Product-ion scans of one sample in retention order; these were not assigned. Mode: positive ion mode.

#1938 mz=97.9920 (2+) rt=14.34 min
strong (>30%): 56.966
medium (5-30%): 77.719 77.729 77.753 77.766

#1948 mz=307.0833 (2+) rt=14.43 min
strong (>30%): 77.722 77.734 77.755 84.045 121.448 121.472 121.491 121.502 130.050 211.205 231.043
medium (5-30%): 77.765 121.434 121.458 121.520 177.034 355.073 485.927

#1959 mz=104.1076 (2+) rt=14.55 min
strong (>30%): 104.108
medium (5-30%): 58.066 60.082 77.721 77.734 77.753 121.453 121.469 121.490 121.501 121.521
weak (<5%): 77.712 77.759 77.764 77.770 121.427 121.444 121.478

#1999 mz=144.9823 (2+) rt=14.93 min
strong (>30%): 62.930 77.720 77.725 77.730 77.735 77.754 77.759 77.767 121.429 121.448 121.459 121.470 121.480 121.495 121.521 121.966
medium (5-30%): 77.709 121.409

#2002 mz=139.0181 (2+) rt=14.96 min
strong (>30%): 77.724 77.735 77.754 77.760 77.768 121.434 121.456 121.478 121.494 121.521
medium (5-30%): 77.712 77.773 77.791 121.412 121.469 121.505 121.539 121.567

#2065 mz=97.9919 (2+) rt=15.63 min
strong (>30%): 56.966
medium (5-30%): 77.732 77.756
weak (<5%): 77.766

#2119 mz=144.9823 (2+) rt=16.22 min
strong (>30%): 62.930 77.713 77.723 77.729 77.738 77.748 77.756 77.761 77.768 121.435 121.446 121.454 121.465 121.484 121.498 121.509 121.523 121.966

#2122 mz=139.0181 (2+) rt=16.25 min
strong (>30%): 77.722 77.734 77.746 77.755 77.761 77.770 121.429 121.452 121.463 121.476 121.506 121.523
medium (5-30%): 54.004 54.654 77.702 77.751 97.916 121.486

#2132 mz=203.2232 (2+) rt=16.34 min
strong (>30%): 84.082 112.113 129.139
medium (5-30%): 58.066 70.066 77.725 77.734 77.757 77.769 116.071 121.461 121.480 121.504 203.223 213.551

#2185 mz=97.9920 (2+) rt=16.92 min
strong (>30%): 56.966
medium (5-30%): 77.733 77.755 77.764
weak (<5%): 77.721 77.770

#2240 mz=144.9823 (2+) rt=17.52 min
strong (>30%): 62.930 77.727 77.731 77.737 77.756 77.765 77.771 121.450 121.462 121.473 121.484 121.499 121.518 121.528 121.967
medium (5-30%): 77.720 77.748 121.438

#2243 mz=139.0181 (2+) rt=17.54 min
strong (>30%): 77.711 77.720 77.733 77.753 77.765 77.770 121.433 121.449 121.460 121.476 121.498 121.521
medium (5-30%): 77.725 77.742 77.747 77.759 77.777 113.481

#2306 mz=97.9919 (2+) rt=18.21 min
strong (>30%): 56.966
medium (5-30%): 77.733 77.757 77.767
weak (<5%): 77.750

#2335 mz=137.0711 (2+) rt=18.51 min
strong (>30%): 137.071
medium (5-30%): 77.712 77.721 77.730 77.735 77.740 77.755 77.766 94.066 110.060 121.432 121.449 121.460 121.476 121.498 121.521
weak (<5%): 77.725 92.050

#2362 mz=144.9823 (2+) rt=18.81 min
strong (>30%): 62.930 77.725 77.731 77.753 77.759 77.768 121.432 121.455 121.479 121.497 121.509 121.967
medium (5-30%): 77.712 77.719 77.737 77.749 121.469 121.526

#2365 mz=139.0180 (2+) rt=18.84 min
strong (>30%): 77.720 77.731 77.743 77.757 77.765 121.428 121.448 121.471 121.482 121.497
medium (5-30%): 77.709 77.748 83.630 93.462 97.943 121.406 121.515 121.524

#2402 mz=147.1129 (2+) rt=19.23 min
strong (>30%): 77.721 77.733 77.755 77.764 84.081 121.433 121.456 121.487 121.497 121.516
medium (5-30%): 54.002 77.710 77.773 121.409 121.446 121.479 121.565 130.086

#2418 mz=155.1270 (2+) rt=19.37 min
strong (>30%): 90.095 137.104
medium (5-30%): 77.723 77.730 77.735 77.747 77.757 77.762 77.766 77.771 121.412 121.436 121.450 121.461 121.473 121.484 121.503 121.521

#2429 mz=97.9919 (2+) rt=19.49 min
strong (>30%): 56.966
medium (5-30%): 77.721 77.737 77.755 77.768
weak (<5%): 77.760

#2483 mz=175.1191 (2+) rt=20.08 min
strong (>30%): 60.057 70.066 77.733 77.759 116.071 121.455 121.495 175.119
medium (5-30%): 77.724 77.747 77.770 121.429 121.439 121.473 121.484 121.519 130.098 158.093

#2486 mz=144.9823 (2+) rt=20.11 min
strong (>30%): 62.930 77.713 77.725 77.732 77.754 77.763 77.769 121.432 121.456 121.480 121.499 121.518 121.966
medium (5-30%): 77.060 77.720 77.780 121.488 121.567

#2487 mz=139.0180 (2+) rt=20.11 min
strong (>30%): 77.722 77.733 77.754 77.759 77.764 77.769 121.438 121.450 121.460 121.482 121.490 121.500 121.518
medium (5-30%): 77.710 77.727 77.745 121.415 121.428

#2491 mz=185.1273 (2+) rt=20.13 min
strong (>30%): 64.051 75.076 122.085 185.127
medium (5-30%): 77.724 77.732 77.753 77.759 77.765 77.770 121.429 121.438 121.455 121.473 121.497 121.519 138.105 167.103

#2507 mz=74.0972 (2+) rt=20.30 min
strong (>30%): 74.097
medium (5-30%): 77.713 77.733 77.739 77.757 77.767 77.772
weak (<5%): 56.394 57.046 70.580 77.746

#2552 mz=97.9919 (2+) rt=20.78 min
strong (>30%): 56.966
medium (5-30%): 77.738 77.760
weak (<5%): 77.723

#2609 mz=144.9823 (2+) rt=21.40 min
strong (>30%): 62.930 77.723 77.733 77.757 77.764 77.770 121.431 121.450 121.471 121.496 121.521 121.967
medium (5-30%): 62.152 77.718 77.728 77.744 121.409 158.916

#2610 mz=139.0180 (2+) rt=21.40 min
strong (>30%): 77.733 77.755 77.767 121.454 121.473 121.496 121.521
medium (5-30%): 77.709 77.718 77.723 77.743 77.750 121.407 121.434 121.444 121.483 121.488 121.561

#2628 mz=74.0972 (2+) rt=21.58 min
strong (>30%): 74.097
medium (5-30%): 77.717 77.722 77.733 77.752 77.758 77.765
weak (<5%): 53.005 53.996 57.046 72.386 77.711 77.728 77.743 77.770 77.779 93.471

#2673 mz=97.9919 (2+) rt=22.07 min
strong (>30%): 56.966
medium (5-30%): 77.724 77.735 77.756
weak (<5%): 77.765

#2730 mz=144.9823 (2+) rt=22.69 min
strong (>30%): 62.930 77.722 77.732 77.754 77.766 121.432 121.450 121.469 121.480 121.493 121.504 121.518 121.967
medium (5-30%): 77.717 77.740 77.747 77.759 121.412

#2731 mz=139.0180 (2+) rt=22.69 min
strong (>30%): 77.722 77.731 77.736 77.745 77.757 77.769 121.432 121.449 121.460 121.478 121.491 121.500 121.523
medium (5-30%): 53.984 53.996 77.713 77.752 77.764

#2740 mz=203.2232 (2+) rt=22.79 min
strong (>30%): 84.082 112.113 129.139
medium (5-30%): 58.066 77.725 77.734 77.759 77.767 121.434 121.456 121.475 121.502 203.223
weak (<5%): 121.492

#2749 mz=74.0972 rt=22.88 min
strong (>30%): 74.097
medium (5-30%): 57.046
weak (<5%): 53.996

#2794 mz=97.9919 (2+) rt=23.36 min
strong (>30%): 56.966
medium (5-30%): 77.725 77.734 77.755 77.768

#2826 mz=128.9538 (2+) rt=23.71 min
strong (>30%): 62.983 77.722 77.735 77.754 77.759 77.769 112.113 121.432 121.458 121.473 121.494 121.505 128.954
medium (5-30%): 77.743 77.749 121.485 121.516 121.525

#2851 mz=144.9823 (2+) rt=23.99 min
strong (>30%): 62.930 77.720 77.732 77.758 77.766 121.432 121.452 121.467 121.477 121.493 121.521 121.967
medium (5-30%): 77.709 77.744 77.749 77.752 77.781 121.504

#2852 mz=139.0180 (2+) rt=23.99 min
strong (>30%): 77.720 77.731 77.742 77.747 77.755 77.769 121.427 121.448 121.459 121.470 121.481 121.497 121.523
medium (5-30%): 77.709 77.736 77.760 77.778 125.206

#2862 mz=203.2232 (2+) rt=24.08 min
strong (>30%): 84.082 112.113 129.139
medium (5-30%): 58.066 77.731 77.757 77.766 121.455 121.478 121.496 203.223
weak (<5%): 77.720 77.737 77.748 121.431 121.444 121.467

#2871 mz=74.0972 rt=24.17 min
strong (>30%): 74.097
weak (<5%): 57.045 58.057 69.234

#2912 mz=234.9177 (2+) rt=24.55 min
strong (>30%): 128.954
medium (5-30%): 77.734 77.767 121.451 121.472 121.500 212.617
weak (<5%): 77.723 77.753 121.429

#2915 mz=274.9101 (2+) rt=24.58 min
strong (>30%): 128.954
medium (5-30%): 77.733 77.753 77.759 121.435 121.451 121.478 121.501 121.522 211.751 234.918 274.910
weak (<5%): 121.461

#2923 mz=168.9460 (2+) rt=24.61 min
strong (>30%): 77.734 121.499 128.954
medium (5-30%): 77.712 77.724 77.745 77.753 77.759 77.767 77.775 121.431 121.451 121.462 121.473 121.483 121.490 121.516 121.525

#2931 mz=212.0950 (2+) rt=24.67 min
strong (>30%): 212.095
medium (5-30%): 72.081 77.720 77.733 77.758 77.768 121.456 121.492
weak (<5%): 58.066 77.752 77.763 90.092 121.430 121.471 121.503 121.514 121.523 123.012

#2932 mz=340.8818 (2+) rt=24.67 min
strong (>30%): 128.954 340.882
medium (5-30%): 234.918 358.892
weak (<5%): 62.982

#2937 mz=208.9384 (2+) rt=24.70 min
strong (>30%): 128.954
medium (5-30%): 77.722 77.734 77.753 77.762 77.768 121.430 121.451 121.474 121.490 121.502 121.519
weak (<5%): 77.710 213.347

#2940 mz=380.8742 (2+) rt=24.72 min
strong (>30%): 128.954 340.882 380.875
medium (5-30%): 62.983 77.735 77.755 121.457 121.479 121.495 210.254 234.918 358.893 398.884
weak (<5%): 77.724 77.763 121.512

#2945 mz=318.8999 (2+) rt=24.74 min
strong (>30%): 77.722 77.730 77.736 77.749 77.757 77.761 77.768 121.433 121.451 121.461 121.478 121.487 121.490 121.501 121.514 128.954 214.172 274.909

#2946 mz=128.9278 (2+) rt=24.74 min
strong (>30%): 62.983
medium (5-30%): 61.975 77.710 77.722 77.735 77.742 77.748 77.753 77.759 77.768 77.790 121.431 121.456 121.471 121.483 121.491 121.502 121.521

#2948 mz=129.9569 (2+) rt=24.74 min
strong (>30%): 77.720 77.735 77.757 121.430 121.448 121.459 121.478 121.491 121.502 129.957
medium (5-30%): 53.982 62.983 77.710 77.724 77.729 77.764 77.769 121.516

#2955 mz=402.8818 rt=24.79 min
strong (>30%): 128.954 211.084 340.882 358.898
medium (5-30%): 86.952 86.958 94.926 212.042 257.255 296.150 359.389

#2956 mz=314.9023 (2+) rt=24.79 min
strong (>30%): 128.954 274.910
medium (5-30%): 77.722 77.731 77.751 77.757 77.768 121.428 121.444 121.455 121.472 121.486 121.495 121.508 121.517 209.395 234.918 314.902

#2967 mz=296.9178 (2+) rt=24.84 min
strong (>30%): 77.724 77.731 77.736 77.754 77.763 77.769 121.431 121.456 121.481 121.490 121.501 121.520 211.352 211.377
medium (5-30%): 77.711 77.759 77.774 121.510

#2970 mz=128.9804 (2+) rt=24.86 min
strong (>30%): 62.983
medium (5-30%): 61.975 77.722 77.726 77.736 77.745 77.750 77.758 77.762 77.769 121.432 121.450 121.461 121.478 121.488 121.502 121.511 121.525

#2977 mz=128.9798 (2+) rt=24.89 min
strong (>30%): 62.983 77.756 121.454 121.496
medium (5-30%): 54.002 61.975 77.711 77.720 77.726 77.730 77.735 77.744 77.760 77.768 121.409 121.428 121.473 121.519

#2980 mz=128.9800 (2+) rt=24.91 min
strong (>30%): 62.983 77.758 121.455 121.477
medium (5-30%): 61.975 77.709 77.721 77.726 77.732 77.744 77.767 77.772 77.791 121.410 121.432 121.494 121.505 121.523

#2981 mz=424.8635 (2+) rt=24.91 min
strong (>30%): 77.723 77.731 77.758 77.769 121.454 121.494 121.517 128.954 340.882 380.875
medium (5-30%): 77.737 121.410 121.427 121.437 121.472 121.505 121.526 213.567

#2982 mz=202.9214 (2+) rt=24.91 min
strong (>30%): 84.082 112.113 128.954 129.139
medium (5-30%): 58.066 77.721 77.730 77.736 77.745 77.756 77.768 121.454 121.471 121.481 121.493 121.504 202.922 213.557

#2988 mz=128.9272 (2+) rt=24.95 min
strong (>30%): 62.983 77.756 121.457 121.494
medium (5-30%): 53.996 54.004 61.975 77.710 77.720 77.731 77.736 77.769 77.778 104.919 121.435 121.479 121.505 121.521

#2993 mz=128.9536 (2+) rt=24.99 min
strong (>30%): 128.954
medium (5-30%): 62.983 77.723 77.731 77.736 77.759 77.769 121.433 121.458 121.472 121.482 121.493 121.503 121.522
weak (<5%): 77.711 77.754 77.790 121.409

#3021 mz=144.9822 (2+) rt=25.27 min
strong (>30%): 62.930 77.720 77.732 77.752 77.757 77.763 77.768 121.430 121.455 121.471 121.481 121.491 121.502 121.522 121.966
medium (5-30%): 77.712 77.790 121.512

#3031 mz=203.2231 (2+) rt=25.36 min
strong (>30%): 84.081 112.113 129.139
medium (5-30%): 58.066 77.721 77.734 77.752 77.757 121.432 121.457 121.471 121.492 203.223
weak (<5%): 121.502 121.522 213.539 213.561

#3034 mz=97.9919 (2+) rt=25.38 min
strong (>30%): 56.966
medium (5-30%): 77.717 77.723 77.728 77.734 77.754 77.763 77.768

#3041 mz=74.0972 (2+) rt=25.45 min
strong (>30%): 74.097
medium (5-30%): 77.720 77.731 77.737 77.742 77.756 77.769
weak (<5%): 53.203 53.465 57.046 77.709 77.751 77.764 77.777 93.469 94.172

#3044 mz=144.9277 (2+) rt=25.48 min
strong (>30%): 62.930 77.723 77.733 77.745 77.753 77.767 121.430 121.450 121.461 121.472 121.483 121.500 121.516 121.966
medium (5-30%): 77.711 77.759 121.525 144.927

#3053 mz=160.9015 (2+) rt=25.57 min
strong (>30%): 77.720 77.732 77.754 77.769 121.433 121.447 121.458 121.471 121.482 121.501 121.519 160.901
medium (5-30%): 77.707 77.744 77.759 121.410 121.423 121.491

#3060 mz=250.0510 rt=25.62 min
strong (>30%): 77.720 77.725 77.733 77.755 77.767 121.432 121.449 121.479 121.502 121.524 160.967 212.243 250.052
medium (5-30%): 77.711 77.743 77.760 93.469 121.460

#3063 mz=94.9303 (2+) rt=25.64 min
strong (>30%): 77.722 77.736 77.757 77.768 94.930
medium (5-30%): 58.548 59.085 68.051 68.764 77.695 77.704 77.713 77.727 77.745 77.753 77.763 90.250

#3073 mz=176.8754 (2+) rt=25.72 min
strong (>30%): 176.875
medium (5-30%): 77.723 77.729 77.734 77.753 77.762 77.767 121.430 121.452 121.474 121.489 121.500
weak (<5%): 77.712 77.718 77.749 77.785 121.408 121.515

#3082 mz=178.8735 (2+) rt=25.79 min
strong (>30%): 77.721 77.733 77.759 77.767 121.451 121.473 121.484 121.501 121.519 178.873
medium (5-30%): 53.383 71.666 75.290 77.710 77.737 77.753 121.429 121.528

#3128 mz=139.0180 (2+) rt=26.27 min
strong (>30%): 77.712 77.723 77.734 77.759 77.768 121.451 121.462 121.474 121.484 121.501 121.518
medium (5-30%): 77.746 77.754 121.431 121.440 121.491 121.527 121.561

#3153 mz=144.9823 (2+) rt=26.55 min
strong (>30%): 62.930 77.723 77.733 77.755 77.769 121.430 121.449 121.459 121.480 121.494 121.519 121.966
medium (5-30%): 77.712 77.743 77.751 94.286 121.410 121.470

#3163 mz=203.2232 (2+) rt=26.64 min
strong (>30%): 84.082 112.112 129.139
medium (5-30%): 58.066 77.733 77.756 77.769 121.432 121.450 121.470 121.495 121.520 203.223
weak (<5%): 72.082 77.724 121.481 213.547

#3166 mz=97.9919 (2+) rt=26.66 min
strong (>30%): 56.966
medium (5-30%): 77.722 77.731 77.759
weak (<5%): 77.737 77.761 77.765

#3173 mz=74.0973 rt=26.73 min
strong (>30%): 74.097
medium (5-30%): 57.045
weak (<5%): 68.755

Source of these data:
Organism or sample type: Homo sapiens
Mass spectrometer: Thermo Q Exactive HF hybrid Orbitrap
Material: cultured PDAC cells
Treatment: DON (6-diazo-5-oxo-L-norleucine)
Sample: chromatography: HILIC; WatersTM CSH-C18 (2.1 x100 mm, 1.7 μm)
Dataset: Targeting Pancreatic Cancer Metabolic Dependencies through Glutamine Antagonism (Lipidomics-human)
Repository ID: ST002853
